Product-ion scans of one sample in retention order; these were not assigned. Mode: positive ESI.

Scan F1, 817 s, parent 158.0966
  63.9361; 2
  70.9139; 2
  76.9333; 2
  90.9766; 36
  117.9596; 4
  155.1651; 2
  158.0965; 100

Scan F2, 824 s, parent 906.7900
  59.0609; 100
  60.0561; 77
  60.0774; 5
  65.0130; 5
  74.0733; 5
  91.9112; 10
  106.1367; 6
  175.9876; 6
  415.1611; 6
  530.0420; 8

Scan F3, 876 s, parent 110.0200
  69.9343; 9
  77.9990; 20
  87.0042; 100
  88.0043; 13
  96.0093; 6
  97.0096; 5

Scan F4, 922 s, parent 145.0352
  62.9295; 5
  84.9599; 14
  97.0077; 8
  103.9556; 4
  118.9673; 5
  121.9661; 38
  122.0193; 100
  126.9557; 11

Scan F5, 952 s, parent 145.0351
  84.9598; 16
  97.0075; 9
  121.9662; 17
  122.0192; 100
  126.9557; 6

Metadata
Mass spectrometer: Q Exactive
Study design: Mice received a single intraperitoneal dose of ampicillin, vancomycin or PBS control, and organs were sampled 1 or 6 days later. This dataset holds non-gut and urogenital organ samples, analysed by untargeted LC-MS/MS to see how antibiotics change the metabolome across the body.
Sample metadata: run type: blank
Data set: ABX 3D Mouse Plates 22-28
Accession: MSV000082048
